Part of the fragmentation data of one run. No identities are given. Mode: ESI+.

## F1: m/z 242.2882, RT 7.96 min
84.0829 8
91.0599 4
95.0100 5
105.0429 7
111.0468 7
120.0333 6
129.0674 9
131.0345 14
145.0458 16
175.0394 6
242.2878 100

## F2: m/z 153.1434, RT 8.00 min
94.0660 5
96.0867 14
111.0800 5
124.0908 6
125.1153 5
137.1121 10
153.1440 100

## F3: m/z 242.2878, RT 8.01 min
85.1073 5
105.0771 15
113.0237 9
129.0126 11
129.0550 45
145.0512 11
201.1362 10
214.1076 9
215.1315 8
242.2873 100

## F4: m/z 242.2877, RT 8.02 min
77.0111 10
95.0128 10
129.0530 15
145.0451 8
160.0888 10
161.0522 8
207.1346 10
242.2885 100

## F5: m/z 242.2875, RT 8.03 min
111.0428 11
113.0251 10
115.0173 10
137.0679 15
160.0868 8
167.0602 10
205.1201 17
242.2878 100

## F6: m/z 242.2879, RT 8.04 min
97.0155 14
113.0222 6
129.0560 22
131.0450 5
225.0417 6
229.1815 16
242.2885 100

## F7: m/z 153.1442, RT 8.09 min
98.0893 9
125.1112 13
153.1449 100

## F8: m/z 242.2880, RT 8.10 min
85.1107 10
86.1132 8
95.0180 10
112.9464 5
113.0231 21
120.0957 6
129.0526 11
147.0430 9
185.1308 6
242.2886 100

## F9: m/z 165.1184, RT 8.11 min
82.0703 11
83.0693 11
84.0518 13
97.0822 9
105.0785 8
107.0666 56
122.0654 6
122.0883 10
124.0936 100
148.0911 30
165.1186 14

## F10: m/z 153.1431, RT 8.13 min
96.0879 14
125.1137 8
126.1150 6
153.1434 100

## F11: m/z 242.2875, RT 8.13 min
90.9824 6
95.0222 6
131.0506 9
145.0643 6
201.1237 6
207.1407 3
242.2861 100

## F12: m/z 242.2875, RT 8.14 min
85.1069 7
120.0869 8
129.0263 6
129.0557 4
145.0495 13
242.2885 100

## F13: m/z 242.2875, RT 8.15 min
85.1020 5
111.0399 6
119.0925 6
123.0773 5
129.0528 4
134.0895 5
155.0283 4
169.0842 4
200.1527 6
242.2878 100

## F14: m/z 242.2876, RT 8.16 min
85.1087 5
95.0124 8
97.0216 9
111.0463 6
113.0232 15
129.0536 20
131.0498 8
134.0658 9
145.0463 6
172.0030 8
197.0927 6
212.1012 6
225.1122 9
242.2879 100

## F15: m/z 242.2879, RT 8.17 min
83.0571 12
107.0639 6
119.0645 7
129.0534 26
202.1426 7
242.2894 100

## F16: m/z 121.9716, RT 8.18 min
80.0565 100
83.0705 89
94.0715 41
98.9576 35

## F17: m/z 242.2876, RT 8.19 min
129.0513 8
131.0400 7
145.0480 12
162.0963 4
173.1140 7
242.2889 100

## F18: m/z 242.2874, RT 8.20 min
79.0490 10
83.0671 8
85.1054 8
127.0336 6
129.0525 42
145.0500 18
146.0390 8
168.1694 12
203.0954 10
242.2882 100

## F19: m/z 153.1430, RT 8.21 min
94.0570 7
111.0994 10
117.0624 5
124.0928 16
125.1170 13
153.1441 100

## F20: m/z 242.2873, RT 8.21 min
85.1102 7
113.0266 13
129.0562 12
130.0523 12
131.0344 26
145.0451 5
146.0491 9
147.0200 9
242.2856 100

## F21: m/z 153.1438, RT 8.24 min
111.0606 13
124.0891 15
125.1123 12
137.1093 18
138.9348 9
153.1436 100

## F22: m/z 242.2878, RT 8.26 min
90.9841 8
111.0431 8
127.0414 8
129.0530 18
131.0350 7
140.1105 7
159.0704 6
161.0741 6
162.0719 7
201.1106 5
226.1537 8
242.2896 100

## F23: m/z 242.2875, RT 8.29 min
94.0374 5
101.0885 9
107.0656 6
111.0439 5
129.0522 15
133.9766 3
147.0422 7
153.1117 8
185.0269 8
223.1371 12
242.2880 100

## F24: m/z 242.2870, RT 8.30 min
85.0979 12
93.0538 11
113.0202 23
129.0560 24
130.0422 10
147.0444 9
157.0921 9
203.1009 5
211.0884 13
242.2894 100

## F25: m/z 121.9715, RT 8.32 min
79.0599 10
82.0740 18
82.9573 16
83.0681 100
94.0729 10
96.0534 19
107.0578 16
121.9706 14

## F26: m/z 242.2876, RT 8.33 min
84.0338 8
111.0434 4
113.0205 6
115.0203 7
129.0521 35
130.0770 9
145.0473 13
202.8583 8
203.0517 5
203.0946 9
214.0925 9
227.1404 7
242.2879 100

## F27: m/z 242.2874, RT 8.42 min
85.1077 9
86.0135 6
95.0039 6
113.0239 6
129.0526 8
130.0621 16
160.0931 6
161.0976 5
215.8867 6
242.2873 100

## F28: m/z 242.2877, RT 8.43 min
94.0458 8
121.0746 5
123.1233 7
129.0522 8
131.0323 6
147.0464 5
167.1477 11
168.0869 7
226.0863 10
242.2865 100

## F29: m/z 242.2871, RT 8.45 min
85.1062 18
113.0227 21
129.0131 10
129.0502 26
154.1660 11
189.0953 8
200.2012 10
223.1671 5
242.2869 100

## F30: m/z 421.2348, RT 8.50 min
95.0573 9
150.0343 13
170.1100 9
212.0994 9
216.9260 9
221.0644 17
286.9937 8
306.2570 11
321.1145 13
321.1508 73
377.1643 7
417.7905 8
419.2544 9
421.2376 100

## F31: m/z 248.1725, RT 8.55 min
83.0665 7
107.0645 4
124.0919 100
125.0979 3
148.0910 28
148.1255 3
165.1184 11
189.1210 3
206.1412 5

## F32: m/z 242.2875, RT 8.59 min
85.1067 15
90.9839 9
93.0592 8
109.0414 9
129.0541 24
145.0441 13
223.1608 6
242.2869 100

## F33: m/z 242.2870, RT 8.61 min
111.0435 6
112.0415 6
129.0539 14
146.0496 5
149.0242 4
199.0914 7
242.2863 100

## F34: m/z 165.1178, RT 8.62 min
81.0651 9
83.0708 9
93.1102 12
105.0752 6
107.0648 75
108.0667 12
118.9732 9
120.0866 8
124.0924 100
125.0834 20
125.0996 11
144.0305 6
148.0926 15

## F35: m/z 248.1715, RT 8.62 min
83.0662 12
84.0712 3
107.0654 7
124.0917 100
125.0944 14
148.0906 19
165.1213 5

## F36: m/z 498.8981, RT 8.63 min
87.0524 11
88.0586 15
90.9844 100
102.1330 15
116.0154 11
137.1016 11
144.9982 11
158.9676 9
184.8983 12
226.9597 33
362.9271 13
373.2250 12
411.2466 14
457.2857 11

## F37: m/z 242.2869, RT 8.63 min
107.0639 9
129.0335 8
129.0500 4
130.0555 12
154.1271 8
225.1474 10
227.1576 13
242.2897 100

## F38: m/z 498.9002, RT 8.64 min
87.0554 12
90.9842 100
95.0957 14
158.9690 32
226.9584 34
234.9531 6
333.2927 11
441.2242 7
457.2957 12
459.2614 7

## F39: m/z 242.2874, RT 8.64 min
113.0236 11
117.0147 7
129.0507 12
129.9149 4
130.0549 6
144.0565 5
155.0366 7
186.1078 8
187.0698 5
218.1433 5
242.2866 100

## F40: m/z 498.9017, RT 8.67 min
90.9844 100
93.0757 9
105.0767 7
119.0914 8
158.9697 27
184.8818 6
226.9552 34
277.1266 9
294.9214 5
300.8729 7
343.1848 7
350.2096 9
362.9381 8
457.2725 8

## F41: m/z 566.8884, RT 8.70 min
79.0638 6
90.9825 100
91.0605 8
120.9710 6
148.0905 6
158.9670 13
226.9546 16
282.2832 24
294.9404 9
298.3467 8
310.3103 26
311.1913 6
322.8642 15
563.4199 6

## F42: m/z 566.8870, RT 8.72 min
90.9840 100
95.0174 9
107.0614 11
107.0959 9
111.0507 8
123.1236 7
158.9686 33
226.9542 30
282.2840 19
294.9435 13
310.3089 8
362.9231 10
430.8873 8
563.3707 10

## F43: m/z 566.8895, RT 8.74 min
90.9835 100
158.9698 13
163.0821 5
177.1136 5
222.9215 5
225.8898 7
226.9549 56
282.2730 10
296.9582 7
310.3071 6
311.3170 5
362.9262 14
470.3156 6
507.3123 7

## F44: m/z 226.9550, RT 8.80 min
84.9497 7
93.9622 5
102.9568 18
116.9774 100
117.9863 60
118.9724 25
120.9701 8
126.9747 27
127.9781 6
129.9752 5
134.9893 12
148.0925 6
154.9743 8
161.9762 7

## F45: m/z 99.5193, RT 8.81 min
74.9471 4
84.0102 8
88.0098 12
89.0102 5
92.9603 7
96.9064 6
96.9493 4
97.0160 100
97.1121 4
98.0133 34

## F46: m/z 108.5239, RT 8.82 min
75.0077 4
77.0268 6
79.0077 11
84.0102 5
87.0020 4
88.0088 13
93.0138 5
93.0961 3
94.9509 4
96.9910 8
97.0166 100
98.0167 18
106.0211 46
107.0074 6

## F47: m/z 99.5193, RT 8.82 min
74.9459 10
88.0114 70
88.0291 18
92.9535 11
94.9521 9
97.0165 100
98.0132 19

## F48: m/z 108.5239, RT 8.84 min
74.9422 4
75.0063 16
84.0098 21
86.9992 4
88.0112 34
92.9532 5
93.0144 18
96.9882 8
97.0157 100
97.0690 6
98.0177 16
105.0221 7
106.0201 37

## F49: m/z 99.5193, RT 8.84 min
74.9452 12
76.9247 4
76.9396 4
79.0254 3
88.0112 24
88.0311 11
90.0057 5
93.9630 8
95.9417 5
96.9868 6
97.0167 100
98.0166 16

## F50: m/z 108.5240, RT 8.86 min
84.0104 37
86.0241 18
86.9959 17
87.0113 19
88.0113 52
89.9576 10
93.0145 18
94.9962 13
95.0164 10
96.0166 48
97.0162 80
97.1066 12
98.0179 15
106.0214 100

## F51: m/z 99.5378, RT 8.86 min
75.9528 5
79.0264 6
80.0030 5
88.0132 64
89.0103 7
90.0068 6
92.9540 13
97.0166 100
98.0149 9

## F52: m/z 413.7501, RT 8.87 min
86.1036 49
118.9249 25
136.9344 46
154.9458 74
163.0198 20
172.9578 70
180.9648 17
190.9680 100
228.9864 16
250.9405 33
331.2130 16
337.2076 65
357.2321 17
359.2524 18

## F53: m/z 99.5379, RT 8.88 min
74.9432 26
78.9794 7
79.0250 8
86.0286 8
87.0093 7
88.0112 54
88.0327 16
92.9569 11
96.0151 9
97.0159 100
97.0366 10
98.0146 14

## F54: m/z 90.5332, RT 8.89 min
74.9449 33
76.0027 38
79.0084 52
79.0246 52
83.9828 40
86.0258 40
87.0100 98
88.0132 100
88.0303 48
88.0869 57

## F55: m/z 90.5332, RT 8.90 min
77.0421 50
79.0077 30
87.0101 46
87.9721 60
88.0104 100
88.0309 69

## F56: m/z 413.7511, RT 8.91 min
86.1026 34
98.9901 32
125.0059 29
136.9365 49
154.9461 100
172.9584 51
190.9679 95
192.9684 26
213.9821 29
216.9833 33
241.9761 28
337.2188 35
339.2216 39
354.8613 27

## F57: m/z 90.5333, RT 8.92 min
79.0275 28
84.0165 46
86.0298 25
87.0112 45
88.0045 33
88.0303 100

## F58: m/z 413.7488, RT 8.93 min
84.9671 69
125.0080 22
128.9982 21
136.9376 67
154.9476 67
158.9292 35
172.9570 66
190.9661 100
194.9562 30
214.9251 29
250.9438 29
256.9025 24
339.2147 28
370.8865 25

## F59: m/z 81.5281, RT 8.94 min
76.5234 100
79.0239 5

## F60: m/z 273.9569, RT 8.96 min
84.9685 100
102.9777 44
130.9440 24
152.9442 16
154.9448 24
176.9406 23
185.9316 14
194.9536 54
210.9211 16
212.9288 17
214.9206 25
232.9338 20
250.9429 18
269.9231 16

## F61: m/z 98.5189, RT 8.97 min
75.0050 5
78.0080 10
82.9622 4
84.0104 11
85.0099 4
87.0116 70
88.0104 16
88.0303 13
88.9588 12
90.9550 19
92.9541 7
93.0149 6
96.0166 100
97.0172 42

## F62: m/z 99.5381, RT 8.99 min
79.0246 6
82.0725 7
86.0082 7
86.0230 7
87.0135 56
88.0105 57
88.0308 31
88.1094 8
89.0102 32
90.9552 42
92.9555 13
96.0158 67
97.0163 100
98.0139 30

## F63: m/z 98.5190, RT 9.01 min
75.0070 5
78.0042 5
86.0034 6
87.0114 100
87.0939 7
88.0120 8
88.0292 5
90.9546 20
92.9484 4
93.0144 5
95.0200 12
95.9414 3
96.0154 33
97.0164 38

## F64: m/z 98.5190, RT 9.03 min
74.9625 5
84.0098 7
86.0259 3
87.0120 60
88.0135 15
90.9545 16
92.9533 3
95.0147 3
96.0153 100
97.0166 16

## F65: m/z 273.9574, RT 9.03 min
84.9661 100
133.0318 16
158.9296 18
176.9423 21
182.9350 20
194.9632 17
204.9502 20
210.9604 24
215.9161 18
230.9602 19
232.9312 22
234.9541 15
250.9481 14
252.9583 18

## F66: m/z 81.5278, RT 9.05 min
76.5236 100
77.5224 8

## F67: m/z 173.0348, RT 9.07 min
79.0041 44
80.9996 19
84.9682 88
88.0199 49
99.0094 67
102.9768 23
104.0133 32
108.9954 20
112.9629 25
122.0234 100
127.0059 51
132.0113 61
145.0095 19
150.0185 85

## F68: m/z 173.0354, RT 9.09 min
79.0034 27
80.9987 16
84.9661 65
88.0202 13
97.0168 12
99.0090 91
104.0120 14
106.9972 12
108.9975 12
122.0261 100
127.0052 16
131.9782 14
132.0093 27
150.0194 16

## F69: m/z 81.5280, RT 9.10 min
76.4944 3
76.5227 100
77.5199 4
77.5415 3
79.0260 6

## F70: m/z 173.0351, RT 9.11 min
80.9992 16
84.9655 62
97.0137 32
99.0114 75
104.0140 66
113.9663 23
120.9871 19
122.0246 100
123.0306 14
127.0026 38
131.9774 17
132.0058 30
148.9825 16
150.0178 99

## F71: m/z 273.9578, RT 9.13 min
84.9674 100
102.9703 18
172.9392 31
176.9421 32
186.9403 25
198.9318 27
204.9524 45
210.9246 24
214.9170 27
232.9406 16
234.9554 77
250.9474 16
251.9200 14
252.9642 54

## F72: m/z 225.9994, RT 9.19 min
102.9816 21
116.9805 61
117.9863 32
125.9686 12
131.9761 13
136.9585 23
138.9662 11
156.9803 24
166.9674 14
174.9897 91
178.9883 21
184.9738 100
185.9753 11
186.9592 14

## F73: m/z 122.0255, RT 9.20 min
79.0261 25
80.0568 24
88.0296 18
90.9543 49
96.0510 61
97.0359 23
98.0127 14
98.9507 13
99.0075 26
99.9546 100
105.0747 23
108.9632 13
117.9665 46
122.0271 29

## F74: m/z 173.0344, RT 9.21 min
79.0063 57
81.0002 15
84.9681 33
88.0217 33
97.0146 18
99.0109 53
104.0126 23
118.9870 16
122.0256 100
125.9642 22
127.0022 30
132.0114 48
148.9794 19
150.0187 76

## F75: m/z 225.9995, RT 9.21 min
90.9548 49
116.9769 32
117.9854 13
118.9759 21
119.9799 15
128.9518 14
131.0437 20
142.9655 15
156.9794 28
166.9644 17
174.9910 85
184.9722 100
185.9283 17
200.9458 20

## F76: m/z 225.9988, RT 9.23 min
84.9658 48
90.9521 26
102.9655 18
116.9767 25
118.9503 24
118.9711 24
136.9601 45
138.9691 22
156.9756 23
163.9446 24
174.9895 100
176.9868 38
178.9935 23
184.9704 75

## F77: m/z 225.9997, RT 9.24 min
74.9585 16
89.9474 23
90.9540 39
97.9763 19
113.9669 28
116.9780 21
118.9485 41
136.9586 26
156.9779 32
158.9934 28
174.9884 100
175.9902 25
184.9719 76
194.9962 23

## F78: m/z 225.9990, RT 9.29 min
74.9599 13
90.9544 32
97.9762 15
116.9769 13
117.9869 15
118.9483 46
122.9777 15
136.9579 34
146.9674 13
156.9791 21
163.9439 15
174.9883 100
184.9762 50
187.9527 18

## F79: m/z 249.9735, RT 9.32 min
84.9664 27
120.9876 15
167.9190 20
168.9342 15
174.9872 37
184.9713 38
185.9297 19
186.9415 30
203.9421 100
204.9452 13
205.9413 25
221.8999 13
226.9576 19
234.9486 25

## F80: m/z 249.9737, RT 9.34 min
128.9651 15
167.9261 22
174.9870 32
177.9191 22
178.9048 15
190.9389 15
191.9387 18
193.0015 17
202.9886 17
203.9447 100
205.9396 22
208.9505 17
226.9586 53
232.9324 16

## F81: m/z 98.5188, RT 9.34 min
74.9577 9
82.0721 18
86.0147 10
87.0127 100
87.1046 12
88.9586 8
90.9579 12
95.0189 10
96.0161 85
97.0118 19

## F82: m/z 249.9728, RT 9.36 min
84.9661 15
167.9207 16
168.9642 14
174.9895 28
184.9723 19
185.9320 25
190.9326 13
200.9492 15
203.9414 100
204.9498 16
205.9412 21
207.9873 18
225.9315 12
226.9574 22

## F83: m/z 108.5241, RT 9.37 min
78.0115 10
80.0553 6
86.0149 8
86.9879 7
87.0115 100
88.0158 12
88.0350 10
94.9626 8
95.0185 10
95.0632 10
96.0168 78
96.0558 10
99.9505 7
104.0028 11

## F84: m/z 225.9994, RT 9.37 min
74.9597 25
84.9640 20
90.9528 21
91.9565 20
116.9799 50
118.9474 36
126.9726 21
128.9559 26
136.9600 49
156.9825 44
163.9433 39
174.9916 84
184.9724 100
186.9577 38

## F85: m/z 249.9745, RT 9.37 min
84.9681 21
156.9767 15
167.9241 20
168.9307 20
174.9892 52
184.9743 29
185.9303 36
186.9288 19
202.9783 15
203.9446 100
204.9551 16
205.9172 16
205.9410 31
226.9565 40

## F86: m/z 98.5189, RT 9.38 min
86.0250 13
87.0112 78
88.0142 16
90.9549 55
92.9565 15
93.0190 17
96.0163 100
97.0153 42

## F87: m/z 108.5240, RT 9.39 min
81.0520 4
84.0068 6
86.0119 13
87.0117 100
87.0624 5
90.9553 12
95.0005 5
95.0174 14
96.0161 64
98.9582 3
104.0025 15
105.0187 8
106.0245 13

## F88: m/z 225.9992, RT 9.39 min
90.9510 19
97.9736 21
116.9761 28
118.9484 17
125.9676 18
128.9620 18
135.9463 18
136.9576 46
138.9700 22
156.9760 28
166.9660 17
174.9904 100
180.9594 14
184.9744 98

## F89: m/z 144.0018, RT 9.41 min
79.0022 18
80.9470 9
81.0010 15
84.9647 46
88.9989 13
97.0155 39
99.0107 20
102.9788 23
117.0037 14
118.9836 8
121.9718 23
122.0262 100
131.9683 26
139.0001 12

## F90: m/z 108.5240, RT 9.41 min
84.0096 5
86.0121 12
87.0118 100
90.9544 4
95.0189 18
96.0165 83
99.9543 14
100.9490 4
104.0007 5
105.0216 12

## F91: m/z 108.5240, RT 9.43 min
77.0111 8
78.0763 5
79.0067 9
86.0156 20
87.0111 100
87.1169 7
93.0182 13
95.0186 18
95.9453 8
96.0176 90
99.8787 11
106.0226 10

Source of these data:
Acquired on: impact
Preparation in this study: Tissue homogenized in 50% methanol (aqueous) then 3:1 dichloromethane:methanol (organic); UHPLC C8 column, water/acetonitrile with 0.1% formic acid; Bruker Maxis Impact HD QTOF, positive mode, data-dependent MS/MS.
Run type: pooled QC
Method: organic extract, LC-MS positive
Project: Leishmania major ear infection Apr 2017
Repository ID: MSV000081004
